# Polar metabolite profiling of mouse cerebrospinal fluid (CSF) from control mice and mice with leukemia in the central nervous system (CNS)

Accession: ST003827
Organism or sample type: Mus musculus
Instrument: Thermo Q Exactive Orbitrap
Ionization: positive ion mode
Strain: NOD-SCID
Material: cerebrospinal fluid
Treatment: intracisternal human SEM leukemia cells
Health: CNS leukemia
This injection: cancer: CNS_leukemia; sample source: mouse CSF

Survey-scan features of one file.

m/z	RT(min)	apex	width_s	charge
111.055	5.40	8.3e6	13	1
238.099	5.48	1.3e7	6	-
240.096	5.48	4.0e6	6	1
132.102	5.50	7.2e6	22	1
809.976	5.63	2.2e7	82	1
414.005	5.66	1.2e8	76	1
215.066	5.71	1.4e7	14	1
590.052	5.71	4.1e6	10	1
276.071	5.71	3.7e6	14	1
192.086	5.74	9.6e7	32	1
287.087	5.74	5.1e6	10	1
415.097	5.74	4.0e6	8	1
206.102	5.74	3.0e6	70	-
148.060	5.77	1.2e7	82	1
204.123	5.79	5.6e7	16	1
144.982	5.79	5.4e6	35	1
158.045	5.85	3.9e6	19	1
217.118	5.85	2.8e6	17	1
148.097	5.87	3.4e6	16	1
139.119	5.95	4.9e7	19	-
102.055	5.95	1.7e7	10	-
231.097	5.95	1.6e7	25	1
92.110	5.95	9.5e6	19	-
217.081	5.98	7.0e6	19	1
118.086	6.00	7.3e7	17	1
102.055	6.03	3.3e7	5	-
176.091	6.03	6.7e6	17	1
225.086	6.06	6.5e6	21	1
282.119	6.06	5.3e6	19	1
263.075	6.06	4.2e6	49	1
186.095	6.06	4.1e6	86	-
184.108	6.08	3.3e6	43	-
150.058	6.11	5.7e6	8	-
150.112	6.11	2.8e6	14	-
150.058	6.27	9.4e6	19	1
138.048	6.27	7.4e6	24	-
188.070	6.27	3.4e6	19	1
205.097	6.27	3.0e6	19	-
156.072	6.30	2.5e7	24	-
275.123	6.30	6.4e6	38	-
102.055	6.32	1.2e8	16	1
158.154	6.32	3.9e6	21	1
203.102	6.35	1.3e8	27	1
125.071	6.35	6.6e6	71	-
120.065	6.37	1.2e8	32	1
90.055	6.37	1.8e7	19	1
143.081	6.37	1.6e7	38	1
138.076	6.37	4.5e6	36	1
138.055	6.37	4.2e6	24	1
84.044	6.37	3.8e6	36	-
72.044	6.37	3.2e6	21	-
185.092	6.43	4.8e7	100	-
83.060	6.43	6.3e6	122	-
245.160	6.45	4.8e6	25	1
123.055	6.53	3.8e6	21	-
141.066	6.56	3.7e7	19	1
238.099	6.56	1.5e7	6	-
240.096	6.56	4.6e6	6	1
414.005	6.56	2.9e6	6	-
159.076	6.59	4.8e7	17	1
119.081	6.59	8.2e6	22	1
74.096	6.61	2.7e7	55	-
161.092	6.61	5.0e6	63	-
102.055	6.67	7.4e7	14	-
88.076	6.72	4.3e6	17	1
171.076	6.80	1.8e7	29	1
179.081	6.80	2.8e6	30	-
146.045	6.82	3.0e6	16	-
74.096	6.85	3.4e7	14	-
203.139	6.90	8.9e6	25	1
202.118	7.01	1.4e7	33	1
142.050	7.01	3.5e6	256	-
170.129	7.04	6.5e6	11	1
261.107	7.09	2.9e6	30	1
191.102	7.12	1.4e7	43	1
221.113	7.12	1.4e7	51	1
171.113	7.12	4.1e6	183	-
244.079	7.12	3.5e6	14	1
222.097	7.14	2.9e7	25	1
432.031	7.14	2.6e7	16	1
219.097	7.14	4.6e6	11	1
198.087	7.14	3.2e6	11	-
267.133	7.14	2.8e6	10	1
164.092	7.17	5.6e6	11	1
165.051	7.17	3.9e6	37	-
170.092	7.20	2.7e7	14	1
227.102	7.20	3.7e6	11	1
124.087	7.20	2.9e6	19	-
189.087	7.22	3.6e7	8	1
238.099	7.22	1.9e7	6	1
130.050	7.22	1.6e7	8	1
245.076	7.22	1.1e7	13	1
172.060	7.22	1.0e7	62	1
122.081	7.22	6.7e6	5	-
368.127	7.22	5.3e6	8	1
227.066	7.22	4.3e6	10	-
273.071	7.22	4.0e6	10	-
224.083	7.22	3.2e6	6	-
137.071	7.22	2.8e6	132	-
139.050	7.25	3.9e7	8	1
257.076	7.25	2.0e7	11	1
124.100	7.25	1.2e7	16	-
276.071	7.25	1.1e7	8	1
201.087	7.25	7.1e6	13	1
358.124	7.25	6.5e6	10	1
127.050	7.25	6.0e6	10	-
154.050	7.25	5.8e6	10	-
213.087	7.25	4.8e6	24	-
317.086	7.25	4.5e6	8	1
260.076	7.25	4.2e6	10	-
84.044	7.25	3.7e6	24	-
194.048	7.25	3.1e6	8	-
387.102	7.25	3.1e6	16	1
218.113	7.25	3.1e6	8	-
190.107	7.25	2.9e6	13	-
230.065	7.25	2.7e6	11	-
347.108	7.25	2.7e6	10	-
120.065	7.27	1.3e8	22	1
157.061	7.27	8.0e7	10	1
275.087	7.27	2.4e7	16	1
146.081	7.27	5.5e6	11	-
315.070	7.27	3.3e6	11	1
272.076	7.27	3.2e6	13	1
199.071	7.27	2.7e6	13	-
122.083	7.30	9.5e7	21	-
217.082	7.30	9.9e6	11	1
122.081	7.33	3.8e7	6	-
116.070	7.35	4.9e7	11	1
241.154	7.35	5.1e6	27	-
173.055	7.35	4.8e6	22	-
75.075	7.35	3.9e6	16	-
155.045	7.35	3.7e6	14	-
215.066	7.35	3.2e6	17	1
229.081	7.38	6.0e6	16	1
121.081	7.38	3.9e6	16	-
151.086	7.38	3.7e6	27	1
202.071	7.41	7.4e6	22	-
123.084	7.41	3.7e6	13	-
106.086	7.43	7.2e6	5	-
104.070	7.43	5.0e6	17	-
247.092	7.49	2.4e7	17	1
233.113	7.49	5.6e6	32	1
189.123	7.49	3.4e6	16	-
106.086	7.54	7.8e7	6	-
74.096	7.54	4.5e7	37	1
150.076	7.54	8.9e6	25	1
192.086	7.54	8.3e6	24	1
184.060	7.57	6.6e7	16	1
263.075	7.57	5.5e7	19	1
256.092	7.57	4.1e7	19	1
182.081	7.57	6.1e6	14	1
192.108	7.59	2.1e7	14	-
245.065	7.59	1.6e7	19	1
308.133	7.59	1.4e7	21	1
229.154	7.59	8.1e6	22	1
145.099	7.59	4.4e6	13	-
174.085	7.59	4.4e6	13	-
115.039	7.59	3.5e6	17	-
187.071	7.62	2.5e7	29	1
169.060	7.62	3.9e6	29	1
106.086	7.67	9.7e7	11	1
146.081	7.67	6.9e6	17	1
88.076	7.67	6.1e6	25	-
153.066	7.67	4.1e6	19	-
189.087	7.70	7.6e7	17	1
171.076	7.70	1.3e7	19	1
217.081	7.70	9.5e6	30	1
161.092	7.75	6.4e6	19	1
162.112	7.83	2.5e8	17	1
104.107	7.83	1.4e7	6	-
160.133	7.86	1.6e7	19	1
278.086	7.86	4.6e6	70	1
580.068	7.86	3.8e6	27	1
201.087	7.88	9.3e6	25	1
104.107	7.91	4.8e7	5	-
146.117	7.91	5.3e6	17	1
252.107	7.91	3.9e6	67	1
175.107	7.99	4.2e6	21	1
243.097	8.07	4.1e6	24	1
248.076	8.10	3.9e6	25	-
104.107	8.12	1.4e8	13	1
74.096	8.12	4.1e7	27	-
238.099	8.12	1.2e7	6	-
240.096	8.12	3.5e6	6	-
274.103	8.15	1.6e7	30	1
181.097	8.15	1.3e7	25	1
329.061	8.15	3.5e6	13	1
156.029	8.18	5.6e6	16	1
229.081	8.20	6.4e6	13	-
236.076	8.20	5.8e6	27	1
249.107	8.25	4.0e7	11	1
301.102	8.25	3.3e6	24	1
132.065	8.28	1.3e7	41	-
150.076	8.28	1.1e7	30	1
365.173	8.28	6.4e6	13	1
256.044	8.28	4.8e6	25	1
261.107	8.28	4.5e6	13	1
172.067	8.31	4.3e6	13	-
90.091	8.39	3.9e6	17	-
74.096	8.41	4.2e7	63	-
